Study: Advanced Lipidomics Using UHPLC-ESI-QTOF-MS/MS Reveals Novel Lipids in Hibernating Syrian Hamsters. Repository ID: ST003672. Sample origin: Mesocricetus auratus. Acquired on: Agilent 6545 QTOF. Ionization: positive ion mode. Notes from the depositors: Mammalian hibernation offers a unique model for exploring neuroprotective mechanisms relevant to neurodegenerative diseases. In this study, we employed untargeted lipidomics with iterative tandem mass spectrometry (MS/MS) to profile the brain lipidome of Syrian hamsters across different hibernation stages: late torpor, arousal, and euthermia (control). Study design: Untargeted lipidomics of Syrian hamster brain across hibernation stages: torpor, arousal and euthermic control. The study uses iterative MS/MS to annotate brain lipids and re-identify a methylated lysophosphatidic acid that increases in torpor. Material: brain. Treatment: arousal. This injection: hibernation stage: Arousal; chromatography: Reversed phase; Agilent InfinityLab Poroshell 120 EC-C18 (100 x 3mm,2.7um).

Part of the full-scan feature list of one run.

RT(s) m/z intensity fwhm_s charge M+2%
175 526.314 3.1e3 6 1 -
175 574.288 9.0e2 5 - -
175 548.296 7.5e2 7 - -
176 552.305 1.3e3 5 1 -
176 435.284 1.0e3 4 - -
176 210.197 5.4e2 22 - -
176 570.277 4.6e2 5 - -
177 322.240 5.2e2 10 - -
178 420.311 3.5e3 5 1 -
178 403.284 1.1e3 4 - -
178 311.235 4.6e2 5 - -
179 279.159 5.2e2 21 - -
180 435.334 1.0e3 5 - -
181 493.384 1.1e3 6 - -
181 548.370 8.8e2 7 - -
181 264.159 5.0e2 37 - -
182 371.163 8.0e2 46 - -
182 404.236 6.5e2 138 - -
182 760.578 6.1e2 11 - -
183 409.330 3.1e3 4 1 -
183 510.355 1.7e3 5 1 -
183 650.438 7.0e2 15 - -
183 378.330 5.2e2 31 - -
184 401.266 3.6e3 4 1 -
184 467.384 1.5e3 5 - -
184 396.311 1.2e3 4 - -
184 379.283 1.0e3 6 - -
184 559.129 8.5e2 4 - -
184 357.068 8.4e2 4 - -
185 355.070 2.8e3 5 - -
185 461.286 2.2e3 76 - -
185 356.070 1.5e3 5 - -
185 460.281 1.4e3 5 - -
185 297.082 1.3e3 4 - -
185 375.097 1.0e3 5 - -
185 445.120 9.6e2 5 - -
185 207.032 9.2e2 4 - -
185 370.333 7.9e2 7 - -
185 566.427 6.5e2 80 - -
185 342.265 5.2e2 49 - -
186 716.550 8.3e2 14 - -
188 374.327 5.0e2 50 - -
189 672.524 1.5e3 7 1 -
189 506.323 5.2e2 12 - -
189 469.315 4.8e2 19 - -
190 286.274 1.1e3 5 - -
190 485.357 4.6e2 14 - -
191 171.154 5.4e2 19 - -
191 383.329 4.9e2 41 - -
192 628.499 2.0e3 39 - -
192 358.342 1.4e3 4 - -
193 508.276 1.3e3 5 - -
193 281.247 4.5e2 19 - -
194 486.295 2.7e3 6 1 -
194 157.140 7.3e2 65 - -
195 416.348 1.5e3 6 - -
195 129.110 8.4e2 63 - -
195 371.162 8.1e2 11 - -
195 180.978 4.6e2 89 - -
196 584.473 2.4e3 108 1 15
197 412.389 2.6e3 8 1 -
197 658.510 1.5e3 294 - -
197 423.337 1.2e3 7 - -
197 354.337 7.9e2 3 - -
197 409.230 5.8e2 5 - -
198 395.305 1.3e3 5 - -
198 327.226 6.6e2 4 - -
198 444.308 4.8e2 8 - -
199 388.317 1.2e3 134 1 -
199 427.303 6.9e2 6 - -
199 171.139 5.3e2 32 - -
199 437.352 4.8e2 12 - -
199 374.327 4.6e2 12 - -
200 385.378 1.7e3 40 - -
200 702.535 9.3e2 113 - -
200 400.377 6.0e2 86 - -
200 171.154 5.5e2 9 - -
200 166.087 5.0e2 19 - -
201 745.220 9.2e2 6 - -
201 107.071 4.6e2 8 - -
202 348.287 9.2e2 6 - -
202 504.308 8.6e2 4 - -
202 240.154 5.5e2 17 - -
203 463.317 9.7e2 87 - -
203 550.387 7.5e2 5 - -
204 454.388 1.3e3 5 1 -
204 608.386 8.6e2 18 - -
204 546.399 4.8e2 9 - -
204 378.333 4.7e2 13 - -
205 439.382 1.7e3 169 - -
205 495.173 1.1e3 3 - -
205 427.389 7.7e2 67 - -
205 210.113 6.3e2 14 - -
205 703.537 5.1e2 37 - -
206 434.374 2.2e3 5 - -
206 494.172 1.8e3 5 - -
206 435.377 1.3e3 7 1 -
206 376.322 1.2e3 5 - -
206 447.117 1.0e3 4 - -
206 385.343 1.0e3 11 - -
206 333.299 7.3e2 28 - -
207 377.329 1.8e3 90 1 -
207 566.344 5.7e2 5 - -
207 532.340 5.3e2 7 - -
208 546.352 3.6e3 5 1 -
208 286.274 1.4e3 6 - -
208 582.425 1.1e3 5 - -
208 629.502 8.5e2 26 - -
208 628.356 7.7e2 5 - -
209 508.339 2.2e3 5 - -
209 256.263 1.5e3 5 - -
209 282.279 6.0e2 26 - -
210 408.368 3.6e3 101 - -
210 484.447 1.6e3 4 - -
210 485.444 6.3e2 18 - -
213 749.477 2.7e3 4 1 -
213 691.530 2.6e3 3 - -
213 726.603 2.4e3 5 - -
213 409.320 1.9e3 5 1 -
213 395.305 1.8e3 5 1 -
213 423.336 1.4e3 5 - -
213 443.305 1.3e3 7 - -
213 429.253 1.1e3 5 - -
213 586.467 4.8e2 92 - -
214 526.288 3.4e3 5 1 -
214 348.311 3.0e3 5 - -
214 437.351 8.5e2 6 - -
214 239.236 7.8e2 4 - -
214 421.360 5.9e2 43 - -
214 559.395 5.1e2 44 - -
215 435.265 1.9e3 72 - -
215 350.326 1.3e3 110 - -
215 541.393 5.0e2 5 - -
215 372.347 4.9e2 14 - -
215 689.520 4.6e2 65 - -
215 114.067 4.5e2 18 - -
216 364.342 1.1e3 95 1 -
216 190.125 7.3e2 173 - -
217 391.350 1.6e3 116 - -
217 206.914 8.8e2 76 - -
217 107.071 5.1e2 16 - -
217 146.118 4.6e2 19 - -
218 466.368 6.0e2 141 - -
218 659.481 5.0e2 25 - -
219 347.315 5.8e2 75 - -
220 508.339 3.4e3 5 1 -
220 312.362 1.1e3 107 - -
220 530.321 6.7e2 4 - -
220 374.361 5.3e2 15 - -
222 379.282 1.7e3 6 1 -
222 152.071 4.7e2 14 - -
223 388.394 3.4e3 80 - -
223 409.372 9.6e2 92 - -
224 211.169 1.0e3 4 - -
224 226.181 8.4e2 11 - -
224 424.282 6.5e2 5 - -
224 175.148 6.4e2 6 - -
224 250.179 6.0e2 8 - -
224 270.243 4.9e2 9 - -
225 207.032 1.2e3 3 - -
225 399.365 1.0e3 4 - -
225 109.101 6.5e2 23 - -
225 297.083 6.3e2 4 - -
225 406.369 5.1e2 4 - -
226 355.070 1.7e3 4 - -
226 633.150 1.3e3 4 - -
226 389.397 1.1e3 81 - -
226 309.290 4.8e2 4 - -
227 192.138 5.9e2 129 - -
228 453.398 1.4e3 104 - -
228 510.434 5.1e2 11 - -
228 484.383 4.9e2 26 - -
228 521.337 4.6e2 55 - -
230 788.609 5.9e2 35 - -
230 372.344 5.3e2 7 - -
230 341.292 5.2e2 11 - -
231 242.284 8.7e2 163 - -
231 385.299 5.5e2 90 - -
232 497.424 1.4e3 105 - -
232 532.367 9.1e2 4 - -
232 171.156 6.1e2 49 - -
232 392.353 5.2e2 29 - -
232 440.358 4.9e2 35 - -
234 488.311 1.6e3 5 - -
234 416.373 6.1e2 46 - -
234 226.988 5.1e2 12 - -
235 510.295 7.7e2 4 - -
236 408.309 3.0e3 5 - -
236 244.190 1.6e3 5 - -
236 226.180 1.4e3 5 - -
236 405.368 1.3e3 76 - -
236 382.404 5.5e2 37 - -
236 211.170 5.1e2 9 - -
236 175.148 4.8e2 5 - -
236 250.178 4.6e2 7 - -
237 506.388 9.7e2 143 - -
237 819.236 7.0e2 7 1 -
237 700.553 6.3e2 9 - -
237 227.024 4.8e2 7 - -
238 172.115 1.1e3 124 - -
238 436.268 5.6e2 97 - -
238 238.144 5.4e2 73 - -
238 270.971 4.7e2 21 - -
239 419.275 7.8e2 54 - -
240 519.379 8.0e2 32 - -
240 656.529 5.0e2 77 - -
240 493.362 4.6e2 20 - -
241 386.381 1.4e3 27 - -
241 240.153 6.2e2 77 - -
241 318.279 5.6e2 72 - -
241 171.138 5.4e2 7 - -
241 284.295 4.9e2 14 - -
242 328.321 1.9e3 4 - -
242 228.178 9.9e2 140 - -
242 234.185 8.1e2 65 - -
242 384.419 5.5e2 17 - -
242 440.384 5.1e2 59 - -
242 380.425 5.0e2 28 - -
242 204.123 4.7e2 29 - -
244 493.421 5.6e2 24 - -
245 385.379 2.6e3 90 - -
245 628.499 1.5e3 87 - -
245 681.495 6.7e2 39 2 -
245 484.410 5.4e2 93 - -
245 273.228 5.3e2 21 - -
245 832.635 4.6e2 4 - -
246 341.397 9.9e2 41 - -
246 778.211 7.5e2 4 - -
246 819.238 7.1e2 4 - -
246 614.141 7.0e2 4 1 -
246 456.405 6.5e2 6 - -
246 612.504 5.6e2 59 - -
246 790.587 4.8e2 118 - -
247 371.101 2.9e3 4 - -
247 568.477 8.3e2 12 - -
247 385.178 7.2e2 142 - -
247 373.100 6.3e2 4 - -
247 659.483 6.1e2 20 2 -
247 450.380 5.8e2 15 - -
247 457.409 4.8e2 18 - -
248 354.336 5.0e2 5 - -
248 464.320 4.8e2 20 - -
249 369.384 3.5e3 93 - -
249 412.388 6.5e2 7 - -
249 637.469 6.4e2 47 2 -
249 345.232 5.3e2 165 - -
249 440.383 4.9e2 63 - -
250 363.288 2.2e3 5 - -
250 553.421 1.2e3 5 1 -
250 355.321 8.4e2 10 - -
250 367.270 6.3e2 101 - -
250 744.582 5.2e2 60 - -
251 801.548 7.9e2 4 - -
251 524.451 7.5e2 23 - -
252 340.393 3.4e3 65 - -
252 413.374 1.2e3 12 1 -
252 593.442 6.9e2 12 2 -
252 320.294 6.4e2 26 - -
253 370.386 1.2e3 39 - -
253 538.144 7.2e2 6 - -
253 774.536 6.9e2 4 - -
254 365.302 1.9e3 4 - -
254 552.403 5.8e2 5 - -
254 241.039 5.1e2 45 - -
254 165.965 4.9e2 32 - -
254 1168.848 4.5e2 19 - -
255 615.458 2.2e3 5 1 -
255 574.431 1.2e3 4 - -
255 310.310 1.1e3 7 - -
255 571.430 9.6e2 32 - -
255 525.425 5.9e2 6 - -
255 1124.823 5.8e2 23 1 -
256 512.478 3.3e3 5 1 -
256 232.930 7.2e2 87 - -
256 480.423 7.0e2 39 - -
256 127.074 5.0e2 8 - -
256 776.572 4.8e2 107 - -
256 791.562 4.6e2 9 - -
257 588.447 9.9e2 4 - -
257 1080.796 6.6e2 19 1 -
257 455.349 4.7e2 10 - -
258 629.474 1.8e3 4 1 -
258 455.383 1.1e3 5 - -
258 357.147 8.4e2 120 - -
258 400.342 8.3e2 25 - -
258 479.406 7.5e2 54 - -
258 528.436 6.4e2 58 - -
258 549.417 5.9e2 28 - -
258 484.411 5.2e2 150 - -
259 371.101 3.7e3 5 1 23
259 667.176 3.4e3 5 1 48
259 456.368 2.1e3 4 1 -
259 315.093 1.8e3 4 - -
259 685.186 1.7e3 4 - -
259 439.343 1.7e3 5 - -
259 384.447 8.4e2 41 - -
259 499.410 6.6e2 18 - -
259 314.305 5.7e2 4 - -
259 578.417 5.5e2 4 - -
259 186.995 5.4e2 49 - -
259 477.310 5.3e2 262 - -
259 521.394 4.9e2 57 - -
260 223.064 2.8e3 4 - -
260 747.589 2.2e3 5 1 -
260 423.338 2.2e3 7 - -
260 457.285 1.8e3 6 - -
260 297.082 1.7e3 4 - -
260 188.968 1.5e3 239 - -
260 782.666 1.3e3 6 - -
260 267.269 1.3e3 4 - -
260 437.351 1.2e3 9 - -
260 230.957 1.2e3 115 - -
260 769.573 9.8e2 4 - -
260 196.181 9.6e2 20 - -
260 429.088 7.6e2 4 - -
260 821.514 7.5e2 4 - -
260 539.287 7.4e2 5 - -
260 1036.770 7.1e2 10 1 -
260 140.068 6.9e2 15 - -
260 559.428 5.8e2 26 - -
260 172.133 5.4e2 7 - -
260 224.064 4.9e2 4 - -
260 109.102 4.6e2 9 - -
260 321.228 4.6e2 11 - -
261 395.305 2.7e3 7 1 -
261 409.321 2.2e3 7 - -
261 106.966 1.9e3 255 - -
261 279.159 1.8e3 9 - -
261 443.305 1.6e3 8 1 -
261 113.133 9.6e2 10 - -
261 167.034 9.2e2 9 - -
261 123.116 6.1e2 8 - -
261 415.274 5.9e2 13 - -
261 421.360 5.7e2 38 - -
261 569.485 4.8e2 24 - -
262 413.266 1.8e3 49 - -
262 429.289 1.6e3 7 1 -
262 457.320 1.2e3 16 1 -
262 472.411 1.1e3 6 - -
262 358.368 1.1e3 56 - -
262 259.190 7.1e2 48 - -
262 529.424 5.4e2 18 - -
262 465.388 5.2e2 7 - -
263 481.400 1.7e3 5 - -
263 992.744 9.3e2 17 1 -
263 246.928 5.3e2 77 - -
264 429.370 2.7e3 37 - -
264 169.133 7.2e2 335 - -
264 465.331 5.6e2 25 - -
264 440.356 4.8e2 5 - -
264 374.326 4.5e2 38 - -
265 388.340 7.9e2 49 - -
265 645.496 6.7e2 117 - -
265 157.140 6.5e2 53 - -
265 165.965 6.4e2 85 - -
265 129.055 6.4e2 36 - -
266 393.296 2.3e3 36 1 -
266 111.044 7.9e2 6 - -
266 948.718 7.4e2 22 1 -
266 664.456 6.2e2 63 - -
266 226.181 5.6e2 12 - -
266 522.436 5.1e2 24 - -
267 401.345 1.1e3 7 - -
267 893.255 9.0e2 6 1 60
267 659.511 7.6e2 133 - -
268 904.692 7.5e2 40 1 -
268 629.502 6.4e2 24 - -
268 453.165 4.6e2 5 - -
269 167.964 5.3e2 15 - -
270 860.666 8.6e2 39 - -
270 498.425 5.3e2 21 - -
270 144.102 4.7e2 20 - -
271 436.396 6.4e2 64 - -
271 159.036 5.4e2 50 - -
272 571.430 6.9e2 17 - -
272 336.311 6.4e2 16 - -
272 414.269 6.3e2 50 - -
272 314.933 5.2e2 70 - -
273 472.410 1.3e3 6 1 -
273 816.639 1.0e3 8 - -
273 131.005 5.2e2 36 - -
273 334.223 4.7e2 18 - -
274 440.357 5.5e2 8 - -
274 527.402 5.2e2 47 - -
275 893.256 1.1e3 4 - -
275 688.162 1.1e3 5 - -
275 385.302 4.6e2 19 - -
276 772.613 1.0e3 34 1 -
276 268.998 9.4e2 75 - -
276 101.060 7.0e2 59 - -
276 825.520 6.0e2 29 - -
277 603.451 7.3e2 4 - -
277 383.328 6.5e2 10 - -
277 509.460 5.7e2 50 - -
277 270.971 5.0e2 43 - -
277 545.403 4.8e2 4 - -
277 371.228 4.6e2 70 - -
278 547.366 6.8e2 9 - -
278 373.320 6.6e2 60 - -
278 149.100 5.1e2 23 - -
